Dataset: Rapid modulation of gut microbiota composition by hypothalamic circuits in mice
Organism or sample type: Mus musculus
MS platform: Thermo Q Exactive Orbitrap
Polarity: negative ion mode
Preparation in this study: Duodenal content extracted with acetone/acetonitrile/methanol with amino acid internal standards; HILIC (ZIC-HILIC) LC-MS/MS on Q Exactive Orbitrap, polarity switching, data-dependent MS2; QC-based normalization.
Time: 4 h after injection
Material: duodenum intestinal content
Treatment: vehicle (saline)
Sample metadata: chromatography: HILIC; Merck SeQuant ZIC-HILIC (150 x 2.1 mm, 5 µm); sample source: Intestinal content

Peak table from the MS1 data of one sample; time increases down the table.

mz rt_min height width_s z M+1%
375.189 10.40 2.8e5 16 - -
203.937 10.40 2.0e5 32 - -
223.900 10.40 1.7e5 26 - -
112.989 10.40 1.7e5 32 - -
177.041 10.40 1.7e5 64 - -
219.846 10.40 1.7e5 19 - -
256.822 10.40 1.6e5 19 - -
102.958 10.40 1.5e5 29 - -
134.896 10.40 1.4e5 19 - -
130.052 10.40 1.3e5 70 - -
235.954 10.40 1.3e5 19 - -
218.104 10.40 1.2e5 29 - -
153.870 10.40 1.0e5 29 - -
236.005 10.40 9.2e4 23 - -
185.948 10.40 8.9e4 51 - -
100.935 10.40 8.7e4 16 - -
221.843 10.40 8.6e4 23 - -
189.041 10.40 7.7e4 38 - -
222.903 10.40 6.3e4 16 - -
173.083 10.40 5.5e4 32 - -
200.094 10.40 4.6e4 48 - -
208.055 10.40 4.5e4 61 - -
189.941 10.40 4.3e4 32 - -
188.094 10.40 4.2e4 29 - -
109.042 10.40 4.1e4 32 - -
138.032 10.40 3.8e4 29 - -
401.291 10.40 3.8e4 19 - -
84.944 10.40 3.7e4 35 - -
148.045 10.45 8.1e5 218 - -
164.073 10.45 7.4e5 234 1 14
209.067 10.45 7.3e5 38 - -
318.167 10.45 6.3e5 32 1 14
151.027 10.45 4.7e5 108 - -
301.152 10.45 4.6e5 13 - -
75.009 10.45 3.6e5 80 - -
120.014 10.45 1.8e5 23 - -
229.049 10.45 1.5e5 29 - -
320.129 10.45 1.5e5 10 - -
172.959 10.45 1.4e5 23 - -
125.002 10.45 1.3e5 32 - -
163.041 10.45 1.3e5 29 - -
302.136 10.45 1.2e5 19 - -
91.016 10.45 1.0e5 42 - -
142.052 10.45 9.9e4 41 - -
192.067 10.45 9.1e4 32 - -
188.057 10.45 8.0e4 42 - -
196.075 10.45 7.4e4 16 - -
88.005 10.45 7.1e4 99 - -
102.021 10.45 6.3e4 29 - -
171.079 10.45 6.3e4 61 - -
227.067 10.45 5.7e4 19 - -
289.068 10.45 5.7e4 86 - -
127.005 10.45 5.2e4 13 - -
202.036 10.45 4.8e4 19 - -
131.047 10.45 4.6e4 23 - -
274.140 10.51 4.3e5 13 - -
190.019 10.51 4.2e5 26 - -
112.042 10.51 2.1e5 19 - -
373.173 10.51 1.3e5 13 - -
222.027 10.51 1.0e5 42 - -
144.068 10.51 9.0e4 80 - -
125.037 10.51 8.6e4 26 - -
159.031 10.51 7.2e4 86 - -
237.062 10.51 7.0e4 32 - -
118.006 10.51 6.1e4 51 - -
162.050 10.51 4.5e4 16 - -
400.279 10.51 4.3e4 29 - -
124.042 10.51 3.9e4 19 - -
174.908 10.56 7.9e5 10 - -
230.115 10.61 1.5e5 13 - -
206.104 10.67 8.6e5 26 - -
202.893 10.67 3.3e5 19 - -
288.851 10.67 3.1e5 16 - -
372.812 10.67 2.3e5 16 - -
290.065 10.67 1.9e5 13 - -
146.083 10.67 1.7e5 26 - -
145.951 10.67 1.4e5 22 - -
540.734 10.67 9.4e4 16 - -
108.903 10.67 7.4e4 13 - -
122.927 10.67 6.8e4 19 - -
214.049 10.67 4.9e4 16 - -
286.853 10.72 5.9e5 19 - -
716.691 10.72 4.7e5 16 - -
91.027 10.72 3.6e5 48 - -
172.987 10.72 3.3e5 22 - -
370.815 10.72 3.3e5 19 - -
384.839 10.72 3.0e5 16 - -
718.689 10.72 2.7e5 16 - -
300.878 10.72 2.6e5 16 - -
800.651 10.72 2.4e5 13 - -
468.801 10.72 2.3e5 13 - -
552.761 10.72 1.9e5 16 - -
454.776 10.72 1.5e5 16 - -
132.963 10.72 1.5e5 22 - -
802.650 10.72 1.4e5 10 - -
538.736 10.72 1.2e5 13 - -
204.890 10.72 1.1e5 19 - -
456.773 10.72 1.1e5 16 - -
196.948 10.72 9.8e4 22 - -
142.976 10.72 8.8e4 16 - -
74.222 10.72 8.0e4 13 - -
91.023 10.72 5.7e4 45 - -
140.037 10.72 5.3e4 80 - -
128.969 10.78 2.1e5 19 - -
128.920 10.78 1.7e5 16 - -
280.908 10.78 1.2e5 22 - -
636.726 10.78 1.2e5 16 - -
84.970 10.78 1.1e5 16 - -
216.917 10.78 8.3e4 16 - -
185.094 10.78 6.5e4 67 - -
254.931 10.78 6.3e4 16 - -
91.014 10.83 1.3e5 38 - -
364.870 10.83 8.2e4 19 - -
128.978 10.83 7.6e4 13 - -
197.941 10.93 5.3e5 10 - -
91.028 10.93 3.9e5 16 - -
325.239 10.93 4.0e4 35 - -
191.996 10.99 4.3e5 13 - -
91.991 10.99 8.0e4 38 - -
423.275 10.99 7.5e4 54 - -
94.012 10.99 5.4e4 32 - -
401.130 11.04 2.4e5 19 - -
90.997 11.04 1.4e5 86 - -
130.052 11.09 8.8e5 16 - -
98.950 11.09 2.0e5 22 - -
105.020 11.15 8.7e5 16 - -
345.178 11.15 7.3e5 13 - -
122.059 11.15 7.0e5 9 - -
173.010 11.15 6.7e5 13 - -
140.987 11.15 6.7e5 13 - -
120.056 11.15 6.4e5 9 - -
128.934 11.15 5.8e5 16 - -
155.000 11.15 5.3e5 13 - -
170.014 11.15 4.8e5 13 - -
500.247 11.15 4.5e5 16 - -
190.019 11.15 4.4e5 16 - -
375.188 11.15 4.3e5 19 - -
149.046 11.15 4.2e5 13 - -
71.014 11.15 4.0e5 29 - -
165.041 11.15 3.9e5 16 - -
433.194 11.15 3.4e5 16 - -
187.943 11.15 3.3e5 13 - -
112.042 11.15 2.7e5 9 - -
86.000 11.15 2.6e5 41 - -
686.144 11.15 2.6e5 16 - -
172.959 11.15 2.3e5 13 - -
232.932 11.15 2.1e5 16 - -
238.979 11.15 2.1e5 19 - -
514.284 11.15 1.8e5 16 - -
83.026 11.15 1.6e5 22 - -
203.937 11.15 1.6e5 16 - -
191.020 11.15 1.4e5 13 - -
130.931 11.15 1.3e5 28 - -
446.225 11.15 1.3e5 16 - -
169.052 11.15 1.1e5 25 - -
168.982 11.15 1.1e5 13 - -
332.146 11.15 1.0e5 13 - -
229.937 11.15 9.7e4 22 - -
103.005 11.15 9.7e4 22 - -
171.079 11.15 8.9e4 16 - -
189.089 11.15 8.7e4 22 - -
72.993 11.15 8.4e4 22 - -
144.031 11.15 7.3e4 25 - -
233.930 11.15 7.2e4 19 - -
144.068 11.15 5.7e4 25 - -
159.067 11.15 5.5e4 25 - -
249.942 11.15 4.6e4 19 - -
237.088 11.20 8.2e5 16 - -
133.010 11.20 4.9e5 19 - -
133.021 11.20 4.4e5 22 - -
320.092 11.20 3.8e5 9 - -
133.020 11.20 2.8e5 29 - -
302.047 11.20 2.3e5 13 - -
416.215 11.20 1.4e5 9 - -
133.057 11.20 7.8e4 19 - -
178.978 11.20 7.3e4 22 - -
144.993 11.20 6.5e4 22 - -
73.030 11.20 6.3e4 25 - -
358.173 11.20 4.1e4 19 - -
214.024 11.25 5.1e5 13 - -
172.099 11.25 7.6e4 16 - -
92.035 11.25 6.5e4 35 - -
255.010 11.25 5.4e4 16 - -
122.087 11.25 5.2e4 32 - -
176.094 11.25 3.5e4 19 - -
223.046 11.25 3.5e4 32 - -
166.040 11.30 6.0e5 13 - -
125.037 11.30 4.5e4 22 - -
205.036 11.30 3.8e4 25 - -
403.306 11.30 3.6e4 25 - -
156.992 11.36 5.6e5 16 - -
173.094 11.36 2.2e5 16 - -
317.010 11.36 1.7e5 13 - -
103.041 11.36 1.1e5 25 - -
174.100 11.36 9.6e4 77 - -
372.189 11.36 8.4e4 29 - -
400.278 11.36 3.1e4 25 - -
187.110 11.41 6.9e5 13 - -
132.869 11.41 3.1e5 10 - -
361.173 11.41 1.8e5 10 - -
